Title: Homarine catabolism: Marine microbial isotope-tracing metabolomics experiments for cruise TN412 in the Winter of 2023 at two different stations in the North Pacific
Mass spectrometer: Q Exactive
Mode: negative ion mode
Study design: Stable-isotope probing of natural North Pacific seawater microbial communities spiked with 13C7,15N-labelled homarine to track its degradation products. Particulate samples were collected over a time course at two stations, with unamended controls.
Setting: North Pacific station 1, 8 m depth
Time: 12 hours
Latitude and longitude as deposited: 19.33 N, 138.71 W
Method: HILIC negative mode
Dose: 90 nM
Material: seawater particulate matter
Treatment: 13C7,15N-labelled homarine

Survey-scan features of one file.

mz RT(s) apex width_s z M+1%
84.019 5 4.6e5 6 - -
154.062 5 3.7e5 5 - -
100.039 5 3.0e5 4 - -
87.008 5 2.7e5 4 - -
124.015 5 2.4e5 4 - -
88.003 5 2.0e5 7 - -
99.008 5 1.0e5 4 - -
68.996 5 7.7e4 4 - -
139.039 5 6.3e4 4 - -
77.990 6 2.1e5 4 - -
87.044 7 3.6e5 347 - -
85.999 8 3.9e5 6 - -
100.001 8 1.7e5 6 - -
156.056 8 1.6e5 12 - -
109.941 8 1.6e5 5 - -
202.952 8 1.4e5 13 - -
336.901 8 1.3e5 14 - -
142.040 8 1.3e5 9 - -
286.891 8 8.6e4 8 - -
111.055 8 5.1e5 4 - -
559.815 8 4.7e5 10 - -
665.780 8 4.2e5 9 - -
272.922 8 4.1e5 14 - -
579.811 8 3.9e5 10 - -
484.851 8 3.1e5 11 - -
93.008 8 2.8e5 4 - -
61.017 8 2.3e5 7 - -
97.040 8 2.2e5 6 - -
771.744 8 2.1e5 8 - -
148.062 8 1.5e5 23 - -
654.789 8 1.5e5 4 - -
163.963 8 1.3e5 15 - -
295.406 8 1.3e5 8 - -
95.060 8 1.3e5 25 - -
169.051 8 1.2e5 18 - -
310.878 8 5.4e4 8 - -
632.793 9 3.3e5 9 - -
256.236 9 1.2e5 131 - -
560.317 9 1.1e5 6 - -
336.328 9 9.4e4 7 - -
844.722 9 9.1e4 13 - -
119.048 9 8.4e4 13 - -
754.083 9 6.9e4 6 - -
758.753 9 6.1e4 6 - -
123.825 9 4.1e4 6 - -
312.915 10 4.8e5 11 - -
685.776 10 2.7e5 7 - -
738.758 10 2.4e5 7 - -
335.900 10 2.0e5 10 - -
526.829 10 1.6e5 10 - -
378.887 10 9.1e4 9 - -
613.299 10 7.9e4 9 - -
350.870 10 4.6e4 10 - -
643.797 10 4.4e4 4 - -
453.851 11 2.2e5 14 - -
791.741 11 1.0e5 10 - -
601.805 11 8.5e4 12 - -
590.815 11 6.3e4 7 - -
314.900 12 3.2e5 12 - -
109.051 12 1.2e5 15 - -
187.073 12 9.9e4 20 - -
146.046 12 9.0e4 18 - -
666.282 12 8.3e4 6 - -
179.057 12 6.7e4 20 - -
152.082 12 5.9e4 12 - -
141.066 12 5.3e4 7 - -
122.071 13 1.1e5 18 - -
196.062 13 1.0e5 12 - -
124.001 13 8.8e4 31 - -
61.036 13 8.0e4 12 - -
683.440 13 6.9e4 8 - -
377.983 13 6.6e4 25 - -
187.098 13 5.4e4 14 - -
116.034 13 5.1e4 29 - -
129.045 13 5.0e4 20 - -
119.044 13 4.8e4 17 - -
132.039 13 4.3e4 11 - -
61.001 14 4.0e5 24 - -
312.012 14 8.3e4 10 - -
61.004 15 7.9e4 16 - -
180.077 15 5.7e4 8 - -
128.034 15 4.7e4 7 - -
138.030 17 7.9e4 28 - -
96.019 17 4.7e4 11 - -
117.091 18 6.5e4 20 - -
172.051 18 5.7e4 24 - -
185.976 18 5.2e4 17 - -
79.029 19 1.5e5 15 - -
117.020 19 7.3e4 15 - -
85.040 20 8.5e4 5 - -
66.017 20 7.9e4 4 - -
76.003 20 6.6e4 10 - -
96.044 20 5.9e4 24 - -
151.070 20 5.7e4 16 - -
252.101 20 4.9e4 17 - -
187.081 20 4.5e4 26 - -
132.019 20 4.0e4 8 - -
61.027 20 7.9e4 27 - -
170.047 20 7.8e4 11 - -
134.054 20 7.3e4 11 - -
293.176 21 4.5e4 5 - -
213.089 22 1.5e5 12 - -
172.070 22 7.0e4 16 - -
131.061 22 6.3e4 15 - -
215.069 22 4.5e4 5 - -
178.073 24 4.9e4 12 - -
139.062 25 4.5e4 17 - -
108.032 25 4.0e4 14 - -
239.105 26 8.8e4 33 - -
147.056 26 7.1e4 20 - -
255.100 26 6.5e4 55 - -
114.935 26 6.4e4 65 - -
83.043 26 5.7e4 37 - -
791.740 26 4.7e4 8 - -
214.110 26 4.4e4 14 - -
76.987 27 3.3e5 5 - -
154.061 27 4.7e4 15 - -
84.950 27 4.5e4 35 - -
61.017 28 1.1e5 16 - -
473.283 28 5.3e4 52 - -
215.010 30 5.2e4 19 - -
311.169 30 5.0e4 12 - -
64.018 30 5.0e4 8 - -
226.074 30 4.6e4 6 - -
293.177 30 5.2e4 13 - -
72.992 30 4.1e4 5 - -
613.801 31 4.5e4 20 - -
76.987 32 3.7e5 4 - -
115.039 36 5.0e4 13 - -
107.060 36 4.6e4 10 - -
205.073 36 4.4e4 5 - -
117.019 37 8.2e4 17 - -
171.138 37 4.9e4 19 - -
453.851 38 6.5e4 7 - -
63.999 39 8.2e4 16 - -
103.029 39 6.5e4 19 - -
108.045 39 5.2e4 41 - -
124.059 39 4.9e4 55 - -
177.041 40 4.8e4 8 - -
118.926 40 4.4e4 31 - -
179.057 42 4.7e4 14 - -
184.062 42 1.9e5 5 - -
135.055 42 1.8e5 34 - -
210.078 42 1.3e5 21 - -
61.027 42 8.1e4 23 - -
771.744 42 7.3e4 18 - -
229.084 42 6.6e4 32 - -
158.035 42 6.4e4 19 - -
189.089 42 6.0e4 25 - -
197.083 42 5.8e4 34 - -
257.116 42 5.0e4 31 - -
218.105 43 7.2e4 8 - -
129.045 43 5.3e4 31 - -
101.980 43 4.3e4 12 - -
119.043 43 4.1e4 6 - -
226.110 43 4.0e4 10 - -
61.003 44 7.7e4 15 - -
215.105 44 4.1e4 30 - -
134.894 45 4.8e4 38 - -
791.740 45 4.4e4 6 - -
335.900 47 4.6e4 11 - -
131.061 50 5.2e4 40 - -
85.999 50 4.7e4 25 - -
158.055 51 5.3e4 17 - -
266.116 51 5.0e4 20 - -
95.979 51 4.5e4 34 - -
182.047 52 4.7e4 17 - -
110.071 52 4.6e4 41 - -
61.002 53 8.1e4 12 - -
89.023 53 5.0e4 36 - -
61.017 54 2.0e5 9 - -
311.169 54 4.5e4 12 - -
205.073 54 4.2e4 9 - -
97.040 55 2.6e5 18 - -
140.046 55 9.6e4 12 - -
201.089 55 8.7e4 23 - -
146.046 55 8.1e4 11 - -
122.054 55 7.1e4 28 - -
223.074 55 5.9e4 36 - -
269.116 55 5.8e4 9 - -
96.044 55 5.7e4 10 - -
148.070 55 5.7e4 6 - -
215.069 55 5.4e4 21 - -
241.085 55 5.4e4 27 - -
149.071 55 5.1e4 22 - -
132.019 55 4.9e4 6 - -
139.062 55 4.8e4 18 - -
168.077 55 4.5e4 6 - -
141.066 55 4.1e4 6 - -
76.003 55 5.2e4 6 - -
119.043 55 4.5e4 15 - -
214.110 60 6.6e4 11 - -
115.050 60 5.4e4 42 - -
215.094 60 4.2e4 24 - -
117.020 61 8.1e4 20 - -
149.054 61 5.8e4 17 - -
211.074 65 1.0e5 19 - -
199.073 65 8.5e4 15 - -
61.027 65 6.2e4 25 - -
132.039 65 5.5e4 7 - -
152.082 65 5.3e4 6 - -
242.105 65 5.1e4 38 - -
80.024 65 4.6e4 6 - -
164.057 65 4.4e4 11 - -
139.062 65 4.2e4 7 - -
90.009 66 3.4e5 16 - -
103.029 66 5.2e4 13 - -
175.098 66 4.1e4 17 - -
82.048 66 6.1e4 24 - -
151.051 66 4.1e4 7 - -
135.970 68 5.7e4 65 - -
206.047 69 8.7e4 106 - -
146.024 69 5.0e4 6 - -
157.011 69 4.2e4 13 - -
293.176 69 4.0e4 11 - -
61.001 70 2.9e5 7 - -
214.109 70 4.2e4 7 - -
81.045 71 4.6e5 4 - -
170.996 73 4.3e4 32 - -
87.008 74 5.1e4 25 - -
68.024 74 4.3e4 6 - -
215.010 75 4.6e4 8 - -
61.017 77 1.6e5 7 - -
415.058 77 4.2e4 9 - -
265.148 78 6.4e4 12 - -
154.061 78 5.2e4 17 - -
170.072 78 5.0e4 11 - -
152.082 78 4.7e4 16 - -
172.051 78 4.6e4 10 - -
80.964 79 5.0e5 123 - -
298.943 79 4.5e5 7 - -
365.061 79 1.6e5 10 - -
426.968 79 8.8e4 14 - -
229.084 79 8.1e4 9 - -
170.047 79 6.0e4 20 - -
311.169 79 5.2e4 7 - -
401.028 79 4.3e4 5 - -
90.009 80 5.0e5 10 - -
96.056 80 4.3e5 11 - -
134.071 80 4.1e5 8 - -
108.056 80 4.1e5 8 - -
144.056 80 4.0e5 14 - -
172.062 80 4.0e5 9 - -
146.072 80 3.9e5 15 - -
135.067 80 3.5e5 10 - -
173.083 80 3.0e5 10 - -
162.078 80 2.6e5 9 - -
119.060 80 2.6e5 14 - -
161.083 80 2.5e5 10 - -
187.062 80 2.4e5 8 - -
99.019 80 2.2e5 9 - -
190.073 80 2.1e5 9 - -
200.094 80 2.1e5 11 - -
160.062 80 2.0e5 9 - -
185.083 80 1.9e5 14 - -
165.078 80 1.9e5 10 - -
158.046 80 1.9e5 7 - -
174.078 80 1.8e5 9 - -
135.030 80 1.8e5 9 - -
188.094 80 1.7e5 9 - -
104.024 80 1.6e5 9 - -
156.056 80 1.6e5 14 - -
183.067 80 1.5e5 15 - -
114.019 80 1.5e5 10 - -
191.093 80 1.5e5 8 - -
204.089 80 1.5e5 10 - -
158.072 80 1.4e5 10 - -
142.040 80 1.4e5 8 - -
117.020 80 1.3e5 7 - -
174.067 80 1.3e5 9 - -
122.071 80 1.3e5 9 - -
152.046 80 1.2e5 9 - -
199.073 80 1.2e5 8 - -
169.051 80 1.1e5 7 - -
137.046 80 1.1e5 8 - -
228.089 80 1.1e5 9 - -
200.057 80 1.0e5 10 - -
61.036 80 1.0e5 11 - -
172.070 80 1.0e5 6 - -
176.057 80 9.7e4 11 - -
155.036 80 9.7e4 8 - -
243.100 80 9.2e4 9 - -
94.004 80 9.0e4 9 - -
125.071 80 8.8e4 8 - -
76.003 80 8.3e4 10 - -
85.040 80 7.9e4 19 - -
108.032 80 7.8e4 15 - -
61.027 80 7.6e4 49 - -
115.050 80 7.2e4 12 - -
139.062 80 7.0e4 21 - -
223.074 80 6.8e4 9 - -
251.105 80 6.7e4 13 - -
149.071 80 6.6e4 12 - -
112.051 80 6.5e4 37 - -
199.062 80 6.5e4 10 - -
149.054 80 6.2e4 18 - -
199.098 80 5.8e4 13 - -
151.070 80 5.7e4 11 - -
443.089 80 5.3e4 12 - -
99.055 80 5.0e4 8 - -
185.046 80 4.4e4 12 - -
205.073 80 4.3e4 25 - -
266.117 80 4.3e4 8 - -
76.987 81 2.1e5 8 - -
349.203 81 1.4e5 14 - -
143.035 81 9.6e4 8 - -
227.105 81 8.0e4 9 - -
215.105 81 7.2e4 7 - -
179.057 81 7.1e4 13 - -
96.044 81 6.7e4 20 - -
164.065 81 6.1e4 26 - -
257.116 81 5.4e4 6 - -
176.046 81 5.0e4 9 - -
242.105 81 4.8e4 13 - -
226.110 81 4.7e4 25 - -
351.045 82 3.1e5 8 - -
315.064 83 1.9e5 9 - -
213.089 83 1.6e5 12 - -
108.039 83 1.4e5 10 - -
187.073 83 9.1e4 39 - -
138.030 83 8.4e4 17 - -
379.077 83 8.0e4 13 - -
224.094 83 7.2e4 54 - -
241.085 83 6.8e4 10 - -
189.089 83 6.7e4 42 - -
147.056 83 6.6e4 13 - -
151.050 83 6.6e4 7 - -
176.094 83 6.1e4 6 - -
445.212 83 6.0e4 10 - -
180.077 83 5.7e4 47 - -
135.038 83 5.6e4 8 - -
165.041 83 5.6e4 19 - -
120.043 83 5.3e4 9 - -
252.100 83 5.0e4 104 - -
96.019 83 4.7e4 11 - -
240.100 83 4.7e4 10 - -
215.068 83 4.5e4 8 - -
331.059 83 4.5e4 7 - -
301.048 84 3.1e5 8 - -
225.089 84 1.7e5 13 - -
287.033 84 1.2e5 8 - -
179.093 84 5.2e4 16 - -
146.024 84 4.3e4 16 - -
195.067 84 4.2e4 10 - -
227.202 87 8.0e4 12 - -
221.154 87 6.4e4 12 - -
335.187 87 4.8e4 6 - -
387.170 88 1.2e5 10 - -
239.129 88 5.4e4 8 - -
251.051 88 4.4e4 6 - -
293.176 89 3.4e5 12 1 23
237.036 89 2.8e5 7 - -
309.171 89 7.1e4 10 - -
129.091 89 5.3e4 27 - -
212.132 90 7.0e4 23 - -
112.039 90 6.1e4 42 - -
215.094 90 5.8e4 12 - -
283.638 90 5.7e4 185 - -
159.030 90 5.3e4 11 - -
132.039 90 5.1e4 11 - -
215.010 90 4.5e4 37 - -
61.001 91 4.5e5 14 - -
235.121 91 8.9e4 80 - -
114.935 91 6.6e4 13 - -
115.039 91 6.2e4 10 - -
248.080 91 4.0e4 7 - -
199.170 92 2.2e5 12 - -
329.128 92 1.2e5 7 - -
184.007 92 5.3e4 62 - -
283.630 92 4.4e4 31 - -
212.877 92 4.4e4 14 - -
214.081 93 2.1e5 24 - -
96.008 93 9.0e4 9 - -
401.088 93 8.9e4 10 - -
119.010 93 7.3e4 5 - -
203.013 93 7.0e4 6 - -
211.278 93 5.5e4 21 - -
171.009 93 5.5e4 5 - -
313.182 94 1.1e5 15 - -
179.071 94 9.4e4 10 - -
103.029 94 6.1e4 70 - -
215.068 94 6.1e4 7 - -
214.109 94 4.7e4 10 - -
162.982 95 2.1e5 5 - -
118.992 95 1.2e5 4 - -
333.208 95 5.2e4 17 - -
170.996 95 4.8e4 11 - -
171.138 96 2.9e5 10 1 20
335.187 96 6.5e4 7 - -
225.113 97 9.9e4 6 - -
148.112 97 5.6e4 14 - -
165.040 99 7.9e4 9 - -
173.118 99 7.5e4 7 - -
449.203 99 6.2e4 13 - -
158.055 99 5.8e4 8 - -
61.028 99 4.4e4 9 - -
131.060 100 4.9e4 9 - -
129.055 100 4.3e4 6 - -
129.015 101 1.0e5 7 - -
313.145 101 6.7e4 16 - -
